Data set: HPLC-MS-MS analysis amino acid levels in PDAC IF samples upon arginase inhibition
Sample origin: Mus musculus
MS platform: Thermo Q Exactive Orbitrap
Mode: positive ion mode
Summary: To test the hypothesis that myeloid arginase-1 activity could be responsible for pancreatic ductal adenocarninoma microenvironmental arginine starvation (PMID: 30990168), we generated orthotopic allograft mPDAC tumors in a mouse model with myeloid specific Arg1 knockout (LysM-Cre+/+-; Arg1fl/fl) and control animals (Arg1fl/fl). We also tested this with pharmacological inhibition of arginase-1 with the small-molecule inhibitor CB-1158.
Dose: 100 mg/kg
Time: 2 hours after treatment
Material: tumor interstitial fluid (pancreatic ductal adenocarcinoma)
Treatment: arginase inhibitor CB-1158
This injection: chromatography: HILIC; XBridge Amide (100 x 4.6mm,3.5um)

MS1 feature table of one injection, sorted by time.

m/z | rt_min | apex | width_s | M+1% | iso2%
171.070 | 6.54 | 9.7e4 | 10 | - | -
171.163 | 6.54 | 4.2e4 | 9 | - | -
151.123 | 6.54 | 4.1e4 | 13 | - | -
379.127 | 6.57 | 6.7e5 | 9 | 13 | -
154.122 | 6.57 | 4.4e5 | 10 | 10 | -
172.147 | 6.57 | 4.0e5 | 10 | - | -
396.154 | 6.57 | 2.1e5 | 9 | - | -
417.083 | 6.57 | 1.8e5 | 7 | - | -
170.109 | 6.57 | 1.2e5 | 9 | - | -
172.199 | 6.57 | 1.2e5 | 9 | - | -
401.109 | 6.57 | 8.8e4 | 7 | - | -
136.112 | 6.57 | 6.5e4 | 13 | - | -
153.138 | 6.57 | 5.9e4 | 10 | - | -
335.253 | 6.57 | 3.8e4 | 9 | - | -
186.112 | 6.57 | 3.7e4 | 19 | - | -
185.092 | 6.57 | 3.2e4 | 52 | - | -
171.229 | 6.59 | 1.1e5 | 7 | - | -
378.240 | 6.59 | 6.6e4 | 9 | - | -
142.159 | 6.59 | 6.2e4 | 7 | - | -
314.243 | 6.59 | 5.0e4 | 7 | - | -
288.178 | 6.62 | 2.0e5 | 9 | - | -
267.206 | 6.62 | 1.9e5 | 7 | - | -
217.016 | 6.62 | 1.2e5 | 15 | - | -
301.104 | 6.62 | 1.1e5 | 9 | - | -
223.273 | 6.62 | 1.0e5 | 27 | - | -
179.008 | 6.62 | 9.6e4 | 9 | - | -
184.181 | 6.62 | 9.6e4 | 34 | - | -
277.104 | 6.62 | 8.7e4 | 24 | - | -
285.130 | 6.62 | 8.6e4 | 7 | - | -
232.940 | 6.62 | 7.2e4 | 20 | - | -
194.982 | 6.62 | 6.9e4 | 7 | - | -
217.104 | 6.62 | 6.4e4 | 22 | - | -
175.989 | 6.62 | 5.5e4 | 17 | - | -
234.050 | 6.62 | 5.2e4 | 9 | - | -
374.253 | 6.62 | 5.2e4 | 6 | - | -
219.145 | 6.62 | 5.1e4 | 7 | - | -
186.054 | 6.62 | 4.7e4 | 20 | - | -
250.024 | 6.62 | 4.6e4 | 9 | - | -
259.071 | 6.62 | 4.4e4 | 16 | - | -
394.342 | 6.62 | 3.9e4 | 6 | - | -
159.007 | 6.64 | 5.0e5 | 17 | - | -
211.273 | 6.64 | 4.8e5 | 25 | - | -
170.129 | 6.64 | 4.8e5 | 17 | 10 | -
215.223 | 6.64 | 4.7e5 | 26 | 10 | -
199.048 | 6.64 | 3.2e5 | 7 | - | -
236.022 | 6.64 | 2.9e5 | 15 | - | -
240.003 | 6.64 | 2.4e5 | 7 | - | -
255.977 | 6.64 | 2.3e5 | 7 | - | -
248.170 | 6.64 | 1.9e5 | 22 | - | -
147.162 | 6.64 | 1.9e5 | 25 | - | -
314.280 | 6.64 | 1.9e5 | 7 | - | -
262.106 | 6.64 | 1.7e5 | 7 | - | -
194.995 | 6.64 | 1.5e5 | 15 | - | -
170.092 | 6.64 | 1.4e5 | 9 | - | -
319.163 | 6.64 | 1.4e5 | 7 | - | -
204.027 | 6.64 | 1.1e5 | 17 | - | -
154.215 | 6.64 | 1.1e5 | 16 | - | -
140.082 | 6.64 | 1.0e5 | 10 | - | -
238.019 | 6.64 | 9.8e4 | 11 | - | -
338.076 | 6.64 | 9.3e4 | 7 | - | -
319.071 | 6.64 | 7.8e4 | 7 | - | -
224.029 | 6.64 | 7.4e4 | 7 | - | -
210.267 | 6.64 | 7.2e4 | 25 | - | -
233.078 | 6.64 | 6.8e4 | 28 | - | -
321.130 | 6.64 | 6.5e4 | 23 | - | -
264.101 | 6.64 | 6.0e4 | 6 | - | -
75.092 | 6.64 | 5.9e4 | 14 | - | -
291.048 | 6.64 | 5.8e4 | 6 | - | -
180.044 | 6.64 | 5.2e4 | 30 | - | -
204.220 | 6.64 | 4.9e4 | 23 | - | -
192.231 | 6.64 | 4.8e4 | 32 | - | -
235.119 | 6.64 | 4.7e4 | 9 | - | -
247.210 | 6.64 | 4.0e4 | 14 | - | -
249.922 | 6.64 | 4.0e4 | 16 | - | -
198.209 | 6.64 | 3.8e4 | 7 | - | -
284.185 | 6.64 | 3.7e4 | 9 | - | -
251.949 | 6.64 | 3.4e4 | 17 | - | -
109.532 | 6.66 | 6.3e5 | 9 | - | -
203.062 | 6.66 | 6.0e5 | 13 | 10 | 13
320.167 | 6.66 | 5.5e5 | 8 | 13 | -
119.035 | 6.66 | 4.3e5 | 7 | - | -
183.074 | 6.66 | 4.2e5 | 7 | - | -
164.935 | 6.66 | 3.5e5 | 10 | - | -
148.961 | 6.66 | 3.5e5 | 10 | - | -
181.039 | 6.66 | 2.4e5 | 10 | - | -
298.141 | 6.66 | 2.1e5 | 7 | - | -
262.201 | 6.66 | 2.0e5 | 10 | - | -
132.050 | 6.66 | 2.0e5 | 10 | - | -
218.045 | 6.66 | 1.8e5 | 17 | 16 | 77
132.987 | 6.66 | 1.6e5 | 11 | - | -
121.541 | 6.66 | 1.5e5 | 9 | - | -
91.023 | 6.66 | 1.3e5 | 7 | - | -
346.331 | 6.66 | 1.2e5 | 10 | 31 | -
255.028 | 6.66 | 1.2e5 | 10 | - | -
190.144 | 6.66 | 1.2e5 | 10 | - | -
282.167 | 6.66 | 1.1e5 | 7 | - | -
140.013 | 6.66 | 8.7e4 | 8 | - | -
213.063 | 6.66 | 8.6e4 | 6 | - | -
215.093 | 6.66 | 7.9e4 | 6 | - | -
272.185 | 6.66 | 7.2e4 | 7 | - | -
266.151 | 6.66 | 6.7e4 | 8 | - | -
179.103 | 6.66 | 6.6e4 | 7 | - | -
244.249 | 6.66 | 6.4e4 | 13 | - | -
250.177 | 6.66 | 6.3e4 | 8 | - | -
97.991 | 6.66 | 6.2e4 | 10 | - | -
336.141 | 6.66 | 5.6e4 | 7 | - | -
123.036 | 6.66 | 5.4e4 | 6 | - | -
156.113 | 6.66 | 4.8e4 | 11 | - | -
251.102 | 6.66 | 4.7e4 | 9 | - | -
122.547 | 6.66 | 4.6e4 | 10 | - | -
196.992 | 6.66 | 4.1e4 | 11 | - | -
111.039 | 6.66 | 4.0e4 | 8 | - | -
257.025 | 6.66 | 3.8e4 | 6 | - | -
281.089 | 6.66 | 3.8e4 | 7 | - | -
232.190 | 6.66 | 3.4e4 | 14 | - | -
265.974 | 6.66 | 3.4e4 | 7 | - | -
260.066 | 6.69 | 6.1e5 | 11 | 6 | -
121.072 | 6.69 | 4.0e5 | 9 | - | -
83.022 | 6.69 | 3.6e5 | 9 | - | -
194.117 | 6.69 | 3.4e5 | 10 | - | -
110.029 | 6.69 | 3.2e5 | 9 | - | -
100.526 | 6.69 | 3.0e5 | 9 | - | -
139.018 | 6.69 | 2.7e5 | 19 | - | -
112.112 | 6.69 | 2.5e5 | 26 | - | -
140.045 | 6.69 | 2.3e5 | 9 | - | -
242.186 | 6.69 | 2.0e5 | 7 | - | -
100.029 | 6.69 | 1.9e5 | 10 | - | -
141.553 | 6.69 | 1.5e5 | 9 | - | -
231.067 | 6.69 | 1.4e5 | 7 | - | -
279.072 | 6.69 | 1.4e5 | 10 | - | -
195.149 | 6.69 | 1.3e5 | 7 | - | -
98.995 | 6.69 | 1.3e5 | 12 | - | -
112.038 | 6.69 | 1.3e5 | 9 | - | -
146.159 | 6.69 | 1.0e5 | 23 | - | -
321.059 | 6.69 | 9.8e4 | 10 | - | -
122.554 | 6.69 | 9.2e4 | 7 | - | -
244.089 | 6.69 | 9.0e4 | 13 | - | -
120.542 | 6.69 | 8.5e4 | 7 | - | -
162.055 | 6.69 | 7.2e4 | 9 | - | -
331.988 | 6.69 | 6.6e4 | 14 | 78 | -
124.048 | 6.69 | 6.5e4 | 9 | - | -
78.066 | 6.69 | 6.5e4 | 10 | - | -
89.068 | 6.69 | 6.2e4 | 10 | - | -
298.186 | 6.69 | 6.0e4 | 9 | - | -
497.478 | 6.69 | 5.9e4 | 11 | - | -
160.181 | 6.69 | 5.6e4 | 23 | - | -
153.063 | 6.69 | 5.5e4 | 7 | - | -
166.933 | 6.69 | 5.1e4 | 9 | - | -
82.026 | 6.69 | 4.9e4 | 30 | - | -
284.233 | 6.69 | 4.6e4 | 25 | - | -
223.033 | 6.69 | 4.6e4 | 10 | - | -
111.045 | 6.69 | 4.6e4 | 16 | - | -
263.095 | 6.69 | 4.4e4 | 10 | - | -
121.538 | 6.69 | 4.3e4 | 6 | - | -
150.128 | 6.69 | 3.5e4 | 7 | - | -
166.097 | 6.69 | 3.4e4 | 14 | - | -
164.128 | 6.69 | 3.3e4 | 17 | - | -
230.100 | 6.71 | 6.3e5 | 7 | 8 | -
218.175 | 6.71 | 3.8e5 | 10 | 11 | -
320.181 | 6.71 | 3.6e5 | 14 | 12 | -
246.073 | 6.71 | 1.2e5 | 7 | - | -
62.037 | 6.71 | 9.9e4 | 10 | - | -
239.050 | 6.71 | 7.7e4 | 16 | - | -
131.044 | 6.71 | 7.5e4 | 6 | - | -
271.032 | 6.71 | 4.7e4 | 6 | - | -
201.031 | 6.71 | 4.1e4 | 16 | - | -
260.055 | 6.73 | 3.3e5 | 19 | - | -
208.118 | 6.73 | 3.2e5 | 9 | - | -
219.029 | 6.73 | 3.0e5 | 19 | - | -
304.211 | 6.73 | 1.7e5 | 7 | - | -
452.359 | 6.73 | 1.3e5 | 7 | - | -
242.064 | 6.73 | 8.5e4 | 17 | - | -
214.155 | 6.73 | 7.4e4 | 6 | - | -
286.248 | 6.73 | 6.8e4 | 36 | - | -
227.212 | 6.73 | 6.7e4 | 7 | - | -
258.170 | 6.73 | 6.2e4 | 22 | - | -
177.018 | 6.73 | 5.6e4 | 17 | - | -
156.102 | 6.73 | 5.0e4 | 12 | - | -
219.004 | 6.73 | 4.5e4 | 16 | - | -
108.081 | 6.73 | 4.2e4 | 9 | - | -
225.134 | 6.73 | 4.0e4 | 13 | - | -
185.058 | 6.73 | 3.7e4 | 33 | - | -
192.138 | 6.73 | 3.4e4 | 12 | - | -
160.133 | 6.76 | 2.7e5 | 9 | - | -
225.083 | 6.76 | 7.2e4 | 20 | - | -
239.106 | 6.76 | 4.7e4 | 12 | - | -
202.067 | 6.76 | 4.6e4 | 22 | - | -
186.828 | 6.76 | 4.3e4 | 23 | - | -
73.076 | 6.76 | 4.2e4 | 25 | - | -
341.156 | 6.76 | 4.1e4 | 7 | - | -
206.151 | 6.76 | 3.4e4 | 6 | - | -
188.825 | 6.76 | 3.2e4 | 17 | - | -
256.985 | 6.78 | 2.1e5 | 22 | - | -
253.227 | 6.78 | 1.1e5 | 9 | - | -
180.138 | 6.78 | 5.8e4 | 7 | - | -
181.019 | 6.78 | 4.3e4 | 7 | - | -
265.118 | 6.78 | 4.1e4 | 6 | - | -
316.996 | 6.78 | 3.2e4 | 6 | - | -
158.165 | 6.81 | 3.9e5 | 17 | 9 | -
292.115 | 6.81 | 3.6e5 | 13 | 11 | -
